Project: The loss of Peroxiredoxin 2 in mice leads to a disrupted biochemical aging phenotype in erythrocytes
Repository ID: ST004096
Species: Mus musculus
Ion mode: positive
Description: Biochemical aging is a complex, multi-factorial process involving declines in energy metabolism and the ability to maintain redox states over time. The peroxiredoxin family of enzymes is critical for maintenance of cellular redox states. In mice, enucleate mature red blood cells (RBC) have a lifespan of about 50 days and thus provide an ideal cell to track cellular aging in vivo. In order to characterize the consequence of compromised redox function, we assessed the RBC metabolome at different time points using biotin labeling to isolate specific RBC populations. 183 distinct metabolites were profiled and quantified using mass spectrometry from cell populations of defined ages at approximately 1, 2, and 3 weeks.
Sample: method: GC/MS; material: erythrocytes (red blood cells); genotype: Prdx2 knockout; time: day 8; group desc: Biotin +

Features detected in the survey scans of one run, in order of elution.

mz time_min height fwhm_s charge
68.7 7.39 1.0e5 2 -
244.3 7.40 7.4e4 1 -
206.6 7.40 9.1e4 4 -
72.1 7.40 9.6e4 3 -
125.1 7.41 1.7e5 1 -
56.1 7.42 1.0e5 1 -
96.2 7.42 9.5e4 1 -
55.2 7.42 7.5e4 1 -
124.7 7.42 7.3e4 2 -
76.1 7.44 7.0e4 2 -
66.0 7.44 6.3e4 5 -
191.1 7.44 9.9e4 1 -
146.2 7.44 9.0e4 1 -
267.2 7.44 5.9e4 1 -
74.3 7.45 9.4e4 1 -
206.1 7.46 8.1e4 3 -
148.2 7.47 9.3e4 1 -
118.2 7.48 8.2e4 2 -
71.9 7.48 6.0e4 3 -
69.0 7.48 9.5e4 2 -
149.1 7.49 6.5e4 1 -
206.4 7.49 6.4e4 2 -
58.1 7.49 6.2e4 2 -
72.2 7.50 1.1e5 2 -
221.2 7.50 7.3e4 2 -
191.2 7.50 6.2e4 2 -
77.1 7.50 1.6e5 13 -
241.3 7.50 9.9e4 1 -
133.1 7.50 8.7e4 3 -
74.1 7.51 1.0e5 3 -
209.0 7.51 6.1e4 4 -
192.9 7.52 6.4e4 3 -
115.2 7.53 9.4e4 1 -
148.1 7.53 7.6e4 4 -
206.4 7.54 7.7e4 2 -
68.6 7.54 6.4e4 2 -
146.3 7.57 5.9e4 2 -
209.2 7.59 8.1e4 3 1
71.8 7.59 6.2e4 2 -
281.1 7.60 1.1e5 5 -
76.1 7.60 6.4e4 3 -
193.2 7.61 6.7e4 3 -
191.2 7.63 7.0e4 5 -
74.6 7.64 9.5e4 2 -
205.8 7.64 6.4e4 1 -
66.1 7.64 6.3e4 5 -
146.2 7.66 1.7e5 1 -
69.0 7.66 8.9e4 8 -
70.2 7.66 6.6e4 1 -
230.3 7.67 1.7e5 1 -
188.2 7.67 8.1e4 2 -
229.3 7.68 9.5e4 2 -
163.1 7.69 1.9e5 2 1
120.1 7.69 6.6e4 2 -
133.0 7.70 7.4e4 3 -
221.1 7.71 7.2e4 2 -
191.2 7.74 6.7e4 2 -
206.2 7.74 6.7e4 2 -
71.1 7.75 2.1e5 1 -
58.2 7.75 9.8e4 2 -
120.0 7.75 6.4e4 3 -
72.1 7.75 2.4e5 2 -
70.2 7.75 7.7e4 2 -
282.2 7.76 1.0e5 1 -
280.4 7.76 5.9e4 2 -
146.3 7.77 1.5e5 1 -
144.2 7.77 5.9e4 1 -
74.1 7.78 9.2e4 3 -
66.2 7.78 7.0e4 1 -
86.2 7.81 7.0e4 2 -
149.2 7.81 6.6e4 3 -
151.2 7.82 1.3e5 1 -
106.1 7.83 1.1e5 1 1
52.2 7.83 8.5e4 1 -
66.1 7.83 7.5e4 2 -
96.1 7.83 7.0e4 2 -
84.1 7.83 7.0e4 1 -
104.1 7.83 2.7e5 1 -
78.1 7.83 2.2e5 1 -
89.1 7.83 1.7e5 1 -
55.1 7.83 1.4e5 1 -
189.2 7.83 1.3e5 1 -
221.0 7.83 1.3e5 1 -
209.1 7.83 1.2e5 2 1
265.2 7.83 1.1e5 2 -
146.1 7.83 1.1e5 2 -
249.1 7.83 1.1e5 1 -
119.2 7.83 1.0e5 1 -
115.1 7.83 9.3e4 1 -
267.3 7.83 8.5e4 2 -
484.2 7.83 8.3e4 1 -
116.3 7.83 7.4e4 2 -
373.1 7.83 7.4e4 1 -
134.1 7.83 6.7e4 1 -
286.2 7.83 6.7e4 1 -
132.2 7.83 6.7e4 2 -
206.2 7.83 6.5e4 3 -
188.2 7.83 6.5e4 3 -
72.3 7.84 2.7e5 1 -
65.1 7.84 2.4e5 1 -
133.2 7.84 2.3e5 1 -
285.1 7.84 1.7e5 1 1
76.2 7.84 1.7e5 1 -
51.2 7.84 1.7e5 1 -
280.3 7.84 1.4e5 1 -
70.1 7.84 1.1e5 1 -
79.2 7.84 1.0e5 1 -
353.0 7.84 1.0e5 1 -
69.0 7.84 1.0e5 4 -
117.1 7.84 9.8e4 1 -
267.0 7.84 9.2e4 1 -
266.2 7.84 9.0e4 1 -
56.1 7.84 9.0e4 1 -
102.8 7.84 8.7e4 1 -
308.1 7.84 6.7e4 1 -
370.2 7.84 6.5e4 1 -
131.2 7.84 6.1e4 2 -
208.1 7.84 1.5e5 2 -
168.1 7.84 9.2e4 1 -
278.7 7.84 7.8e4 1 -
170.2 7.87 2.1e5 1 -
66.1 7.88 8.0e4 1 -
305.1 7.88 6.3e4 1 -
72.1 7.88 1.5e5 2 -
245.2 7.88 1.5e5 1 -
149.2 7.88 1.2e5 2 -
133.2 7.88 1.1e5 3 -
189.0 7.88 8.9e4 1 -
131.2 7.88 7.5e4 2 -
190.2 7.88 7.3e4 1 -
148.1 7.89 1.9e5 1 -
132.8 7.89 1.3e5 1 -
55.1 7.89 1.3e5 1 -
233.2 7.89 1.3e5 1 -
143.1 7.89 6.4e4 1 -
221.3 7.89 7.3e4 1 -
145.6 7.89 5.9e4 2 -
206.4 7.91 7.2e4 3 -
66.2 7.92 6.8e4 2 -
148.2 7.95 8.8e4 3 -
96.2 7.95 6.1e4 1 -
69.2 7.96 7.1e4 2 -
281.1 7.97 9.9e4 7 -
72.5 7.98 1.3e5 1 -
132.9 7.98 6.1e4 1 -
147.3 8.00 1.8e5 2 -
72.6 8.02 1.0e5 1 -
56.2 8.03 6.0e4 1 -
209.1 8.03 1.1e5 3 -
280.7 8.03 8.8e4 1 -
95.9 8.03 7.9e4 3 -
281.3 8.06 8.0e4 2 -
180.2 8.08 1.5e5 1 -
133.1 8.08 8.5e4 2 -
123.9 8.08 8.5e4 2 -
194.1 8.08 2.5e5 1 -
193.2 8.08 2.1e5 1 -
103.0 8.08 1.4e5 1 -
298.3 8.08 9.9e4 1 -
191.2 8.08 9.5e4 2 -
104.0 8.08 9.2e4 1 -
131.1 8.08 8.6e4 1 -
121.1 8.08 7.1e4 2 -
151.1 8.08 6.9e4 1 -
179.2 8.08 6.2e4 2 -
181.1 8.08 5.9e4 1 -
208.1 8.08 2.0e5 2 -
76.2 8.08 1.5e5 1 -
59.1 8.08 1.5e5 1 -
192.1 8.08 1.2e5 1 -
91.0 8.08 8.5e4 2 -
71.2 8.08 8.3e4 2 -
58.1 8.08 7.2e4 3 -
135.1 8.08 6.2e4 1 -
86.2 8.08 6.1e4 2 -
51.1 8.08 6.0e4 1 -
166.3 8.08 5.9e4 1 1
281.1 8.09 8.9e4 6 -
146.6 8.10 2.0e5 1 -
120.0 8.11 7.8e4 3 -
100.2 8.13 1.4e5 1 -
218.2 8.13 8.0e4 1 -
232.9 8.13 6.2e4 1 -
146.5 8.14 1.3e5 2 -
131.1 8.15 9.7e4 2 -
65.7 8.15 6.9e4 1 -
59.1 8.15 1.5e5 1 -
58.1 8.15 1.0e5 1 -
259.2 8.15 9.2e4 1 1
71.2 8.15 9.2e4 1 -
57.1 8.15 8.5e4 1 -
145.2 8.15 6.7e4 1 -
146.2 8.16 1.5e5 2 -
133.1 8.16 1.3e5 2 -
154.1 8.16 1.1e5 2 -
84.2 8.16 7.0e4 1 -
86.1 8.16 8.6e4 2 -
96.2 8.16 6.5e4 3 -
209.1 8.18 8.4e4 4 -
140.1 8.18 8.1e4 1 -
145.9 8.18 6.9e4 2 -
191.1 8.18 9.6e4 3 -
206.2 8.19 1.1e5 2 -
97.9 8.20 6.8e4 1 -
146.3 8.21 6.1e4 2 -
74.7 8.22 1.3e5 2 -
206.7 8.23 1.5e5 2 -
314.0 8.23 1.4e5 1 -
171.0 8.23 1.0e5 1 -
69.1 8.23 9.4e4 2 -
206.3 8.24 1.1e5 3 -
71.8 8.24 6.4e4 2 -
76.0 8.25 7.2e4 2 -
120.1 8.26 5.9e4 1 -
68.6 8.27 7.5e4 2 -
74.6 8.28 1.2e5 2 -
267.1 8.29 6.4e4 2 -
221.1 8.30 1.1e5 2 1
263.3 8.30 1.1e5 1 -
146.3 8.30 7.7e4 2 -
51.1 8.30 6.2e4 2 -
191.2 8.32 6.0e4 3 -
206.6 8.32 1.0e5 2 -
72.2 8.32 7.4e4 3 -
68.7 8.33 7.9e4 1 -
74.2 8.33 7.1e4 4 -
146.4 8.34 6.5e4 1 -
191.0 8.35 8.7e4 3 -
281.1 8.35 8.0e4 6 -
148.1 8.36 1.4e5 1 -
58.2 8.36 7.8e4 1 -
281.8 8.36 6.2e4 2 -
114.3 8.39 6.3e4 2 -
329.2 8.39 6.4e4 1 -
143.2 8.39 6.0e4 2 -
115.2 8.40 2.0e5 1 -
100.1 8.40 8.1e4 2 1
193.0 8.40 6.4e4 2 -
292.3 8.40 6.3e4 1 -
72.2 8.40 8.5e4 4 -
142.9 8.40 7.7e4 2 -
74.0 8.40 7.1e4 1 -
86.2 8.42 6.9e4 2 -
76.1 8.43 6.5e4 1 -
281.0 8.47 7.8e4 3 -
170.2 8.48 6.5e4 1 -
72.4 8.48 1.3e5 5 -
259.9 8.48 1.0e5 2 -
145.9 8.48 6.7e4 1 -
206.4 8.49 1.0e5 5 -
280.9 8.49 6.7e4 2 -
146.3 8.49 7.6e4 6 -
149.2 8.49 7.2e4 3 -
205.8 8.49 5.9e4 1 -
193.0 8.50 8.2e4 1 -
74.0 8.52 6.7e4 2 -
299.2 8.53 6.2e4 2 1
209.2 8.53 9.7e4 2 1
208.2 8.54 1.5e5 5 -
191.1 8.56 7.9e4 1 -
146.3 8.58 7.9e4 4 -
132.8 8.59 7.1e4 3 -
69.1 8.61 7.9e4 3 -
96.1 8.61 9.1e4 2 -
206.0 8.63 7.1e4 5 -
76.2 8.64 6.5e4 7 -
300.3 8.67 7.0e4 2 -
135.2 8.67 6.2e4 1 -
369.1 8.67 1.9e5 2 1
147.9 8.67 1.1e5 1 -
72.3 8.67 9.8e4 3 -
133.1 8.67 9.5e4 2 -
211.0 8.68 2.5e5 3 -
299.2 8.68 1.7e5 1 -
281.0 8.68 8.5e4 1 -
146.3 8.68 7.8e4 3 -
191.1 8.68 6.4e4 4 -
225.0 8.68 6.4e4 2 -
59.0 8.68 6.0e4 5 -
217.0 8.68 7.9e4 2 -
212.1 8.70 6.3e4 3 -
213.2 8.70 5.9e4 1 -
283.1 8.70 7.7e4 3 -
68.7 8.71 6.1e4 1 -
149.2 8.72 7.3e4 1 -
211.5 8.73 7.0e4 2 -
191.2 8.75 8.3e4 3 -
168.2 8.77 6.5e4 1 -
355.1 8.77 6.4e4 1 -
221.2 8.77 6.2e4 1 -
281.2 8.77 1.3e5 3 -
102.1 8.80 6.9e4 1 -
128.2 8.80 7.0e4 1 -
190.8 8.81 9.3e4 2 1
205.7 8.81 6.8e4 2 -
245.4 8.82 1.7e5 1 -
218.2 8.82 8.3e4 1 -
230.1 8.83 1.8e5 1 -
129.2 8.83 1.3e5 2 -
100.1 8.83 1.1e5 2 -
66.1 8.83 7.0e4 1 -
156.2 8.83 1.7e5 1 1
133.0 8.83 1.5e5 1 -
84.1 8.83 1.3e5 1 -
149.1 8.83 1.1e5 3 -
148.1 8.83 1.1e5 5 -
56.1 8.83 9.9e4 1 -
348.2 8.83 9.3e4 1 -
280.9 8.83 9.0e4 1 -
244.8 8.83 8.8e4 2 -
72.1 8.84 1.5e5 2 -
86.2 8.84 7.3e4 3 -
281.2 8.84 1.4e5 3 -
221.2 8.84 9.4e4 1 -
69.0 8.84 7.8e4 4 -
209.1 8.85 9.1e4 2 -
257.2 8.87 9.7e4 1 -
55.2 8.87 6.4e4 2 -
216.1 8.88 9.6e4 1 -
74.1 8.88 7.7e4 3 -
188.2 8.88 1.0e5 1 -
86.1 8.90 1.1e5 1 -
282.1 8.90 7.8e4 4 -
191.2 8.90 6.1e4 2 -
281.2 8.92 1.2e5 4 -
355.2 8.92 1.2e5 1 -
76.0 8.92 7.0e4 1 -
149.1 8.92 6.5e4 3 -
69.0 8.95 6.2e4 1 -
193.0 8.96 7.1e4 2 -
206.5 8.97 1.1e5 2 -
96.1 8.97 6.5e4 3 -
191.2 8.97 6.5e4 5 -
146.6 8.97 1.9e5 2 -
209.1 8.98 8.1e4 3 -
146.3 8.98 7.8e4 2 -
191.0 9.05 9.4e4 3 -
146.4 9.05 6.6e4 1 -
206.5 9.07 1.3e5 3 -
75.0 9.08 2.3e5 2 -
117.0 9.08 9.7e4 1 -
257.2 9.08 9.5e4 1 -
96.0 9.09 6.6e4 2 -
133.2 9.09 1.1e5 1 -
72.3 9.09 1.5e5 2 -
299.2 9.09 1.4e5 1 1
74.1 9.09 1.2e5 2 -
193.1 9.09 6.2e4 2 -
282.8 9.09 6.0e4 1 -
281.0 9.11 1.2e5 1 -
146.3 9.12 9.2e4 2 -
86.1 9.15 1.1e5 1 -
281.0 9.17 9.3e4 3 -
299.1 9.17 6.7e4 1 -
116.1 9.17 6.6e4 1 -
72.8 9.19 1.9e5 2 -
69.0 9.19 6.9e4 5 -
206.0 9.21 7.4e4 2 -
321.0 9.21 6.0e4 1 -
228.2 9.22 6.0e4 1 -
149.1 9.24 6.2e4 2 -
206.4 9.24 1.1e5 6 -
146.6 9.24 1.1e5 5 -
191.0 9.25 9.8e4 2 -
208.2 9.26 1.5e5 7 -
69.0 9.27 1.0e5 2 -
71.2 9.30 2.5e5 1 -
57.2 9.30 2.2e5 1 -
55.2 9.30 1.5e5 1 -
104.2 9.30 1.5e5 1 -
56.2 9.30 1.1e5 1 -
217.3 9.30 9.6e4 1 -
79.1 9.30 9.4e4 1 -
103.2 9.30 8.9e4 1 -
117.1 9.30 8.7e4 1 -
76.0 9.30 7.3e4 2 -
51.2 9.30 6.5e4 1 -
135.1 9.30 6.5e4 1 -
190.9 9.30 6.0e4 1 -
67.0 9.30 5.9e4 1 -
105.1 9.30 2.6e5 1 -
133.1 9.30 2.6e5 1 -
77.1 9.30 1.7e5 1 -
65.0 9.30 1.5e5 1 -
78.1 9.30 1.5e5 1 -
134.2 9.30 1.1e5 1 -
119.2 9.30 9.2e4 1 -
89.2 9.30 9.0e4 1 -
85.1 9.30 6.9e4 1 -
206.1 9.34 1.4e5 3 -
206.6 9.34 1.8e5 4 -
191.1 9.35 7.8e4 6 -
281.6 9.35 6.9e4 1 -
145.0 9.35 2.5e5 1 -
291.3 9.35 2.2e5 1 -
275.9 9.35 1.7e5 2 -
205.2 9.35 1.6e5 1 -
115.0 9.35 1.3e5 1 -
105.1 9.35 1.2e5 1 -
91.1 9.35 1.2e5 2 -
